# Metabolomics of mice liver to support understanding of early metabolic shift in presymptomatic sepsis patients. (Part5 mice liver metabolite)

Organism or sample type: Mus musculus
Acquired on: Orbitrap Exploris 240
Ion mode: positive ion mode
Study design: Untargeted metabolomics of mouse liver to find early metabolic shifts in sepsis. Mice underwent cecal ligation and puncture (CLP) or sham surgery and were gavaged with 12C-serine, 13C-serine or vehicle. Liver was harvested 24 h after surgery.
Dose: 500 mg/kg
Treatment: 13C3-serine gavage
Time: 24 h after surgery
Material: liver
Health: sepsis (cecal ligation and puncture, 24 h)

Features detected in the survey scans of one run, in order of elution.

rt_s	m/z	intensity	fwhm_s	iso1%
384	784.440	3.6e5	3	-
384	421.281	3.0e5	4	-
384	632.843	2.2e5	3	-
384	693.396	2.0e5	4	-
384	276.134	1.1e6	3	-
384	627.954	7.3e5	3	-
384	628.154	6.7e5	3	-
384	621.336	4.9e5	2	105
384	532.779	4.3e5	3	-
384	621.288	3.8e5	3	-
384	756.082	3.7e5	3	122
384	295.129	3.1e5	3	-
384	807.053	2.5e5	3	-
385	387.260	9.6e5	3	-
385	537.782	9.4e5	3	57
385	507.789	7.7e5	3	60
385	324.189	6.9e5	5	-
385	787.044	5.9e5	3	-
385	786.845	5.7e5	3	-
385	786.644	5.6e5	3	-
385	213.160	5.3e5	5	-
385	503.748	4.9e5	3	-
385	285.124	4.8e5	3	-
385	336.192	3.5e5	3	-
385	485.810	3.2e5	3	-
385	621.142	2.5e5	3	-
385	623.369	2.4e5	4	-
386	302.207	2.0e6	5	17
386	544.789	1.1e6	3	58
386	366.202	7.5e5	5	-
386	402.233	6.5e5	3	-
386	539.256	5.2e5	3	-
386	417.745	4.3e5	3	-
386	388.184	4.1e5	2	-
386	729.416	4.1e5	3	-
386	552.559	4.0e5	3	-
386	650.858	3.6e5	3	-
386	741.922	3.0e5	3	-
386	742.379	2.5e5	3	-
386	399.260	2.1e5	4	-
386	559.650	2.0e5	3	-
386	524.598	1.7e6	3	82
386	632.011	1.5e6	3	110
386	491.254	1.5e6	3	49
386	780.947	1.2e6	3	88
386	105.033	7.2e5	3	-
386	786.394	7.2e5	4	83
386	742.422	6.3e5	3	-
386	180.065	6.1e5	2	-
386	491.289	5.6e5	3	27
386	346.216	5.5e5	3	-
386	736.075	5.4e5	3	144
386	712.904	4.6e5	3	-
386	474.511	4.5e5	3	-
386	474.260	4.3e5	3	88
386	392.185	3.8e5	3	-
386	407.229	3.6e5	3	-
386	430.209	3.6e5	5	-
386	641.005	3.4e5	4	-
386	541.294	2.4e5	3	-
386	805.474	2.3e5	3	-
387	512.300	1.4e6	3	108
387	767.946	1.0e6	3	63
387	390.203	9.0e5	3	-
387	613.330	7.5e5	4	54
387	686.389	7.2e5	3	79
387	589.983	7.0e5	3	64
387	724.631	6.5e5	3	-
387	317.147	4.8e5	3	-
387	478.765	4.2e5	3	-
387	528.293	3.8e5	7	-
387	557.324	3.7e5	2	-
387	81.070	3.2e5	3	-
387	684.377	3.2e5	3	-
387	507.227	2.9e5	3	-
387	579.324	2.8e5	3	-
387	560.332	2.2e5	3	-
387	639.856	1.9e5	3	-
388	354.200	1.9e6	3	-
388	421.256	1.2e6	3	-
388	215.139	1.1e6	3	-
388	202.107	9.5e5	3	-
388	391.238	9.3e5	3	-
388	216.123	8.9e5	3	-
388	316.223	6.2e5	3	-
388	272.090	6.0e5	3	-
388	706.386	5.4e5	3	86
388	724.378	5.1e5	5	-
388	701.379	5.1e5	3	-
388	724.129	3.4e5	3	-
388	756.399	2.3e5	4	-
388	733.902	1.6e6	3	85
388	658.360	1.3e6	3	79
388	678.110	7.0e5	2	60
388	620.353	7.0e5	3	-
388	645.015	5.9e5	3	105
388	430.302	5.8e5	3	-
388	711.400	5.2e5	3	-
388	677.859	5.1e5	3	107
388	347.172	4.6e5	3	-
